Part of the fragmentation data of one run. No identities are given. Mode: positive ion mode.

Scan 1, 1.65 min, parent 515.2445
w (≤ 5 %): 323.118 430.083 434.036 143.817. m (5–20 %): 497.233 451.228 469.240 423.232 341.081 303.338 479.221. s (> 20 %): 515.244.

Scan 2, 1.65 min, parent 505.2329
m (5–20 %): 219.110 295.097 102.971 267.102. s (> 20 %): 313.107 84.960 285.112 331.116 303.123.

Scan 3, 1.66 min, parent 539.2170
m (5–20 %): 481.259 70.066 84.868 344.954 218.858 474.223 152.828 299.230. s (> 20 %): 301.086 319.095 329.081 218.878.

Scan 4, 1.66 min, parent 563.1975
w (≤ 5 %): 325.066. m (5–20 %): 535.203 353.061 337.087 371.072. s (> 20 %): 343.077.

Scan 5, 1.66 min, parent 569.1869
m (5–20 %): 303.338 180.015 280.931 531.709 88.921 198.105 433.394. s (> 20 %): 343.077.

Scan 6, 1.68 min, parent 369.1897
w (≤ 5 %): 303.321 71.026 126.126. m (5–20 %): 284.139 281.088 194.055 152.057 324.328 287.152 244.818. s (> 20 %): 369.190 327.077.

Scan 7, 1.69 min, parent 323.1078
m (5–20 %): 193.134 137.071 305.098 182.030 253.067 309.091 70.066 303.080 295.075 235.018 165.138 288.923 133.023. s (> 20 %): 323.111.

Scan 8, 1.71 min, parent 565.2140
w (≤ 5 %): 303.310. m (5–20 %): 537.219 353.060 345.076 301.084 303.342 371.074 325.066. s (> 20 %): 343.077.

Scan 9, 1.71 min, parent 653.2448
w (≤ 5 %): 303.323 307.056. m (5–20 %): 217.261. s (> 20 %): 343.077 409.124 427.135.

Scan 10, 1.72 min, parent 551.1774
m (5–20 %): 219.112 325.114 307.102 325.068 270.060. s (> 20 %): 343.077.

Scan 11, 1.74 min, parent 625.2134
m (5–20 %): 399.103 303.326 217.104 325.064 612.949 70.066 518.571 505.953 60.947 59.015. s (> 20 %): 343.077 217.129 381.094.

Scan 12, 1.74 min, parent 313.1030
m (5–20 %): 285.110 219.109 240.059 287.105. s (> 20 %): 303.120 313.103.

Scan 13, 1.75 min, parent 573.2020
m (5–20 %): 217.142 283.076 303.320. s (> 20 %): 301.086 319.097 329.082.

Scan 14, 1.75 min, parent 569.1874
w (≤ 5 %): 325.069 303.330. m (5–20 %): 569.191. s (> 20 %): 343.077.

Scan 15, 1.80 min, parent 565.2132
m (5–20 %): 537.220 353.060 301.085. s (> 20 %): 343.077.

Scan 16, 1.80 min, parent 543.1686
w (≤ 5 %): 70.066 216.907. m (5–20 %): 216.933 318.060 299.048 300.052. s (> 20 %): 317.058.

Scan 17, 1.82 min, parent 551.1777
w (≤ 5 %): 297.070. m (5–20 %): 217.075 325.115 307.103 217.049 303.344. s (> 20 %): 343.077.

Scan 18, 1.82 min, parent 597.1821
m (5–20 %): 353.061 569.188. s (> 20 %): 343.077.

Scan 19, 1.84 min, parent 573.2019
m (5–20 %): 303.320 283.076 347.092 224.106 505.376 76.989 300.982 436.235. s (> 20 %): 301.086 319.097 329.081.

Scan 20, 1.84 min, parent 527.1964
w (≤ 5 %): 55.033 130.917 190.162 281.717 324.099. m (5–20 %): 219.110 283.074 301.122 303.319. s (> 20 %): 301.086 319.096.

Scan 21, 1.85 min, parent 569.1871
m (5–20 %): 303.327 325.064. s (> 20 %): 343.077.

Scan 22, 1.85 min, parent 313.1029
w (≤ 5 %): 240.060 195.150. m (5–20 %): 217.216 287.105 285.110 303.332 217.190. s (> 20 %): 303.119 313.104.

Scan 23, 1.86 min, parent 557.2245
w (≤ 5 %): 51.992. m (5–20 %): 321.127 317.055 285.109 355.030 322.021 50.995. s (> 20 %): 313.103 303.119 331.113.

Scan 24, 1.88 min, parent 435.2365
w (≤ 5 %): 155.813 146.833 201.767. m (5–20 %): 317.057 303.341 176.987 375.039 75.098. s (> 20 %): 435.237 310.117.

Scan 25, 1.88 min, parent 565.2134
m (5–20 %): 537.219 353.061 301.087. s (> 20 %): 343.077.

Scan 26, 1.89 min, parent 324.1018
m (5–20 %): 283.075. s (> 20 %): 301.086 319.097.

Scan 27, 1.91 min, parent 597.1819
m (5–20 %): 353.061 569.188. s (> 20 %): 343.077.

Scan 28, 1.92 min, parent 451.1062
m (5–20 %): 91.055 299.046 343.074 394.998 89.861 67.010 70.046. s (> 20 %): 317.058 218.268.

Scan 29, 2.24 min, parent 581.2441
w (≤ 5 %): 370.919 86.097 59.089 254.725 82.906. m (5–20 %): 219.104 345.137 355.077 284.076 303.338. s (> 20 %): 345.092 553.247.

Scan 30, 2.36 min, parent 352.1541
m (5–20 %): 102.970 311.129. s (> 20 %): 84.960 329.138 301.144 319.154 347.149 283.134.

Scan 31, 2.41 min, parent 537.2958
w (≤ 5 %): 341.988 261.713 127.036. m (5–20 %): 283.133 102.970 303.335 352.155 265.125. s (> 20 %): 329.139 84.960 301.143 347.149 319.154.

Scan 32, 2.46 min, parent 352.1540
w (≤ 5 %): 352.156 311.127 219.119 301.107. m (5–20 %): 283.132 102.970 219.095. s (> 20 %): 84.960 301.143 329.138 319.154 347.147.

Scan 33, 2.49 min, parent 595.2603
w (≤ 5 %): 88.953 189.208. m (5–20 %): 70.066 219.117 298.092 155.081 341.096 307.112. s (> 20 %): 359.108 567.263.

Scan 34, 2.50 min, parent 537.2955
w (≤ 5 %): 329.183. m (5–20 %): 283.132 102.971 311.129 303.336 352.154. s (> 20 %): 329.138 84.960 301.143 319.154 347.149.

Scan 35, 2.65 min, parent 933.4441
w (≤ 5 %): 336.075 175.782. m (5–20 %): 655.321 303.335 273.119 501.247 871.443 381.190 671.323 683.327 383.202 136.843 372.921. s (> 20 %): 933.447 427.192.

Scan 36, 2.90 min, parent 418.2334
w (≤ 5 %): 284.197. m (5–20 %): 262.192 418.232 303.342 248.140 165.139 70.066 390.238 195.149. s (> 20 %): 292.202.

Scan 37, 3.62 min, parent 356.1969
m (5–20 %): 181.133 231.150 308.140 84.081 120.081 153.065 259.145 227.119 146.060 303.341 254.129. s (> 20 %): 70.066 310.191 356.195 165.139 252.113 219.063 265.142.

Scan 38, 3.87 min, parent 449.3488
w (≤ 5 %): 303.331. m (5–20 %): 219.057 57.071 302.185. s (> 20 %): 376.259 74.097.

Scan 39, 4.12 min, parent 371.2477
w (≤ 5 %): 348.162 303.321 358.658 115.974 242.828. m (5–20 %): 356.224 217.807 217.781. s (> 20 %): 371.248 355.216.

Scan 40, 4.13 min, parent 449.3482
m (5–20 %): 57.071 302.186 293.186. s (> 20 %): 376.259 74.097.

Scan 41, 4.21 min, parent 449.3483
w (≤ 5 %): 293.186. m (5–20 %): 57.071 302.186. s (> 20 %): 376.259 74.097.

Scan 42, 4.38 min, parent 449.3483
w (≤ 5 %): 293.186. m (5–20 %): 57.071 302.186. s (> 20 %): 376.259 74.097.

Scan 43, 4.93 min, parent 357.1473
w (≤ 5 %): 257.828 148.927. m (5–20 %): 119.049. s (> 20 %): 357.147 217.822.

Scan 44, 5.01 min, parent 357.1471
w (≤ 5 %): 303.799 303.350 139.933. s (> 20 %): 357.147.

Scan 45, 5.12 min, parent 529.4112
m (5–20 %): 219.093 219.067 57.071 70.066 303.330 207.124 53.986 85.102 92.058. s (> 20 %): 529.412 235.119 110.072.

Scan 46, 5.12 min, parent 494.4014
w (≤ 5 %): 77.907. m (5–20 %): 341.266 131.049 103.055 367.264 303.340 451.006 119.886. s (> 20 %): 494.399 346.346.

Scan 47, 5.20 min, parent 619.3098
w (≤ 5 %): 303.320 142.938 89.060 239.087 225.887. m (5–20 %): 217.759 499.360. s (> 20 %): 619.309.

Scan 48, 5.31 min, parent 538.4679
m (5–20 %): 282.278 283.283 57.071 303.320 374.127 83.086 343.056 257.101 454.752. s (> 20 %): 74.097.

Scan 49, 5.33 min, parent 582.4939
w (≤ 5 %): 79.890. m (5–20 %): 219.079 57.071 219.103 366.040 303.334 86.112 558.350. s (> 20 %): 74.097.

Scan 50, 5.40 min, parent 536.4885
m (5–20 %): 57.071 303.323 185.154 163.138 168.062 384.805. s (> 20 %): 74.097 217.961.

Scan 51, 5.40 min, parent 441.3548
w (≤ 5 %): 321.818 399.790 340.322 301.295 303.315 103.094 300.288. m (5–20 %): 341.325 284.266 439.844 102.092 62.061 283.263. s (> 20 %): 441.355.

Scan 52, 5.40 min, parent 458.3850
m (5–20 %): 303.333. s (> 20 %): 136.062 458.385.

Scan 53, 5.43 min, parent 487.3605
w (≤ 5 %): 166.078. m (5–20 %): 303.323 136.061 217.066 107.049. s (> 20 %): 487.360 217.091.

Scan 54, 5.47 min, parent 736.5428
w (≤ 5 %): 62.895. m (5–20 %): 57.071 303.317 495.264 318.068 59.050 607.381 578.301. s (> 20 %): 74.097.

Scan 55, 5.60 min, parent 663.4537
w (≤ 5 %): 251.046. m (5–20 %): 607.388 303.316 74.097 55.029. s (> 20 %): 495.266 439.204 383.141 327.077 551.329 57.071.

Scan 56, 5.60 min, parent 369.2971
w (≤ 5 %): 85.076 233.036. m (5–20 %): 219.067 86.061 219.091 330.901 168.005. s (> 20 %): 369.298.

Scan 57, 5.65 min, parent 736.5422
w (≤ 5 %): 383.141. m (5–20 %): 57.071 495.266 439.203 551.328. s (> 20 %): 74.097.

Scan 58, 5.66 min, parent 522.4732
w (≤ 5 %): 87.091 104.907. m (5–20 %): 303.333 57.071. s (> 20 %): 74.097 216.915.

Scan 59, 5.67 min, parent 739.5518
m (5–20 %): 57.071 497.272. s (> 20 %): 74.097 75.100.

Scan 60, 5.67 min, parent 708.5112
m (5–20 %): 57.071 74.097 663.450 219.067. s (> 20 %): 495.266 439.204 551.329 383.141 607.392 327.078.

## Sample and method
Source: Staphylococcus
MS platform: Q Exactive HF
Preparation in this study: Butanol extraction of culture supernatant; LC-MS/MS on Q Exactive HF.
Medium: TSB
Dataset: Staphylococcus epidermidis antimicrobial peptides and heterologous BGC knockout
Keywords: Antimicrobial Peptides, Non-targeted Metabolomics
Repository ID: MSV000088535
